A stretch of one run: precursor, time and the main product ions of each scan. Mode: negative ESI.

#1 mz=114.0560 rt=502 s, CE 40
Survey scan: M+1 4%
s >40%: m/z 114.0561
w <10%: m/z 66.0350

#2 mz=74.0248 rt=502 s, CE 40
s >40%: m/z 74.0248

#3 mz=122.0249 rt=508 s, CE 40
s >40%: m/z 122.0248
m 10-40%: m/z 61.9883, 94.0299

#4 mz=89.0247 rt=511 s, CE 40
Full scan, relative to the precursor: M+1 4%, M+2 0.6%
s >40%: m/z 89.0246
w <10%: m/z 51.9752

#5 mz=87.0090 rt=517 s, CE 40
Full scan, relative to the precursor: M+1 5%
s >40%: m/z 87.0088
m 10-40%: m/z 82.4947

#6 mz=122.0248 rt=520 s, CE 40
s >40%: m/z 61.9883, 94.0297, 122.0245
m 10-40%: m/z 85.8721, 87.9499

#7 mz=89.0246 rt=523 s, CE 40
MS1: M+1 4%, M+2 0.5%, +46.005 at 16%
s >40%: m/z 89.0246
w <10%: m/z 53.0553, 53.2007, 62.7398, 75.1797

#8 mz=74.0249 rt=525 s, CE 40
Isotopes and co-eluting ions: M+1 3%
s >40%: m/z 74.0248
w <10%: m/z 53.6959, 60.1849, 66.7473

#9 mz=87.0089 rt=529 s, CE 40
s >40%: m/z 87.0090
m 10-40%: m/z 62.1652, 71.5342, 74.6998

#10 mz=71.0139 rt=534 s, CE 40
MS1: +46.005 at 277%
s >40%: m/z 71.0139
w <10%: m/z 50.9937

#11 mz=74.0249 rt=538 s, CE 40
s >40%: m/z 74.0249
w <10%: m/z 74.1135

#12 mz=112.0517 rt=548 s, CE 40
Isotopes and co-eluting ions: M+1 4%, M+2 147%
s >40%: m/z 112.0516
w <10%: m/z 68.9957

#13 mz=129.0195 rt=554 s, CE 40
s >40%: m/z 85.0299
m 10-40%: m/z 57.0344, 85.0660, 129.0187

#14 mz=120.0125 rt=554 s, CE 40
s >40%: m/z 59.0137, 60.0171
w <10%: m/z 60.0660, 61.9882

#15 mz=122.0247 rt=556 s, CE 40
s >40%: m/z 60.0170, 61.9883, 122.0249

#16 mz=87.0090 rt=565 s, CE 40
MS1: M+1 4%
s >40%: m/z 87.0089
m 10-40%: m/z 51.4057, 67.3020, 72.1181, 72.4705, 75.2887, 85.2824

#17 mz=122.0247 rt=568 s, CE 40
s >40%: m/z 61.9882, 122.0247
m 10-40%: m/z 60.0168, 75.0433, 78.0351, 94.0300

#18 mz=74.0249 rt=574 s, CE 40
s >40%: m/z 74.0248
w <10%: m/z 55.0659, 58.0141, 65.5879, 66.8104, 68.9761

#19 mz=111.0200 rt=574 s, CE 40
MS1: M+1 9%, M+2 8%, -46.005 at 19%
s >40%: m/z 111.0199
w <10%: m/z 50.3102, 82.3728, 85.3456, 106.1343

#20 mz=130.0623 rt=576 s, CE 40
s >40%: m/z 88.0406
w <10%: m/z 130.0600

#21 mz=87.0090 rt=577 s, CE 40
s >40%: m/z 87.0089
m 10-40%: m/z 75.2199

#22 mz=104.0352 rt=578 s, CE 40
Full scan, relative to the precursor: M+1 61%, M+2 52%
s >40%: m/z 72.0092, 74.0250, 104.0352
m 10-40%: m/z 52.3720, 84.3078, 87.2352, 96.7043

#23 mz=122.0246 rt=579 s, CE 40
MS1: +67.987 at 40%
s >40%: m/z 122.0245
m 10-40%: m/z 52.4695, 56.6093, 57.8247, 79.4499, 91.6664

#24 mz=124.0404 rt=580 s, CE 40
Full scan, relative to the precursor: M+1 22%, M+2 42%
s >40%: m/z 59.0136, 95.0333
m 10-40%: m/z 65.9077, 69.9232

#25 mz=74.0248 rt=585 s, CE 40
s >40%: m/z 74.0248
w <10%: m/z 51.3928, 58.8401, 61.0116, 67.7112, 71.1012

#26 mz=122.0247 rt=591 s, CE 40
s >40%: m/z 122.0246
m 10-40%: m/z 54.5914, 56.6077, 60.0172, 60.6330, 65.4176, 90.3432

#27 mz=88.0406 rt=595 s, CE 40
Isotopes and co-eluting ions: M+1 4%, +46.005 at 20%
s >40%: m/z 88.0406
w <10%: m/z 71.5972

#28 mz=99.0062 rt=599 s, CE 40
s >40%: m/z 56.9956, 57.0344, 59.0136, 60.0169, 73.0294
m 10-40%: m/z 61.0119, 64.9205, 73.0144

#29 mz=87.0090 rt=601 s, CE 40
s >40%: m/z 87.0090
m 10-40%: m/z 75.1996

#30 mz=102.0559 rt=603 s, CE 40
s >40%: m/z 102.0559
m 10-40%: m/z 77.1425

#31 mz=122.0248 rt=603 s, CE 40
s >40%: m/z 60.0168, 94.0296, 122.0243

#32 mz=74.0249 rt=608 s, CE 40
s >40%: m/z 74.0248
w <10%: m/z 56.0521

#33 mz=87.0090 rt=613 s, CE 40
s >40%: m/z 87.0091
m 10-40%: m/z 51.8489, 64.9659, 65.0464, 67.8364

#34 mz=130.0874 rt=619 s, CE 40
s >40%: m/z 130.0874
w <10%: m/z 88.0407

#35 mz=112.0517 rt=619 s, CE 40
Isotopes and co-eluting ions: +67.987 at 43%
s >40%: m/z 112.0516
w <10%: m/z 68.9959

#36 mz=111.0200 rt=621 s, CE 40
s >40%: m/z 111.0200
w <10%: m/z 51.4824, 55.8362, 58.1114, 59.9786, 62.7452, 70.2040, 100.7615

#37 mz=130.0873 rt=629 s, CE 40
s >40%: m/z 130.0874
w <10%: m/z 88.0405

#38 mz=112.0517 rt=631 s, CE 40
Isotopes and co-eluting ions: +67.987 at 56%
s >40%: m/z 112.0516
w <10%: m/z 68.9958

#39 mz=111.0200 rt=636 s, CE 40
s >40%: m/z 111.0200
w <10%: m/z 68.9517

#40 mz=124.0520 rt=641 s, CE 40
s >40%: m/z 94.0297
m 10-40%: m/z 97.9344, 124.0486

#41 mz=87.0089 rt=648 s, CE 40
s >40%: m/z 57.9290, 69.4514, 80.3190, 87.0087

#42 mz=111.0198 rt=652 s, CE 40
s >40%: m/z 111.0200
w <10%: m/z 50.9446, 55.4472, 56.6096, 58.1585, 85.9374, 99.8185

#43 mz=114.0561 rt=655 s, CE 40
s >40%: m/z 114.0560
w <10%: m/z 66.0348

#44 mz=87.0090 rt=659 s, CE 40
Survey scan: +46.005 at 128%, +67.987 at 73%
s >40%: m/z 87.0090
m 10-40%: m/z 50.4639, 58.2549, 81.7643

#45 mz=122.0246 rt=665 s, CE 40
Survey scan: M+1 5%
s >40%: m/z 59.0136, 61.9883, 122.0248
m 10-40%: m/z 51.9517, 75.0057, 94.0299

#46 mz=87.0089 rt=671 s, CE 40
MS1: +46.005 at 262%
s >40%: m/z 87.0090
m 10-40%: m/z 57.4359, 58.0167, 59.6671, 65.7820, 83.9258

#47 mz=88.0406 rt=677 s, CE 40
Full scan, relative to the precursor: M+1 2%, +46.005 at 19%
s >40%: m/z 88.0406
w <10%: m/z 60.0949

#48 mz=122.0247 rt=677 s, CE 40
s >40%: m/z 60.0170, 61.9883, 122.0246
m 10-40%: m/z 59.0134, 94.0298

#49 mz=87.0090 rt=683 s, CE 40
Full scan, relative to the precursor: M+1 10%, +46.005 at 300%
s >40%: m/z 87.0090
m 10-40%: m/z 54.5561, 77.1136, 79.4556

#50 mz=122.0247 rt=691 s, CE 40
s >40%: m/z 61.9882, 122.0245
m 10-40%: m/z 60.0172, 94.0297, 103.0106

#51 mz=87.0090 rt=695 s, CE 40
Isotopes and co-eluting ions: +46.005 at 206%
s >40%: m/z 87.0090
m 10-40%: m/z 50.5467, 51.8483, 55.8556

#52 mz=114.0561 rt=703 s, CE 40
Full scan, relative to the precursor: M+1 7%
s >40%: m/z 114.0560
w <10%: m/z 66.0347

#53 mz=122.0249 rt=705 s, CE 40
s >40%: m/z 61.9882, 122.0246
m 10-40%: m/z 61.0177, 68.0156, 94.0296

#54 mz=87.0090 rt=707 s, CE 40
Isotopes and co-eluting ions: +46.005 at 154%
s >40%: m/z 87.0090
m 10-40%: m/z 51.2303, 68.4894, 79.8663

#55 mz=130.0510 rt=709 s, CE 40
s >40%: m/z 88.0407, 130.0511
m 10-40%: m/z 125.8408

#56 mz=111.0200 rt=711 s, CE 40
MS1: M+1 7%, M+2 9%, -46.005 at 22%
s >40%: m/z 111.0199
w <10%: m/z 56.1129, 68.8455, 72.8085

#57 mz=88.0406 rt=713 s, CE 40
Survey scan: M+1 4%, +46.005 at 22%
s >40%: m/z 88.0406
w <10%: m/z 55.1146, 58.2617, 58.5253, 60.5540, 67.1365, 69.5417, 78.8030

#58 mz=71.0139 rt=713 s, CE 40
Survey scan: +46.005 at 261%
s >40%: m/z 71.0139

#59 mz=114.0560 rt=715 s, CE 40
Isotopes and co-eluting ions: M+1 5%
s >40%: m/z 114.0561
w <10%: m/z 66.0348

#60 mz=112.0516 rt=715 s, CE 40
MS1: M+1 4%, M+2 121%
s >40%: m/z 112.0516
w <10%: m/z 68.9958

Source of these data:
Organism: Homo sapiens
Instrument: Thermo Q Exactive Plus Orbitrap
Clinical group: glioblastoma
Material: peripheral blood myeloid cells
This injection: chromatography: HILIC; Water''s Xbridge amide (100 x 3mm, 3.5 um); treatment: PBMC
Project: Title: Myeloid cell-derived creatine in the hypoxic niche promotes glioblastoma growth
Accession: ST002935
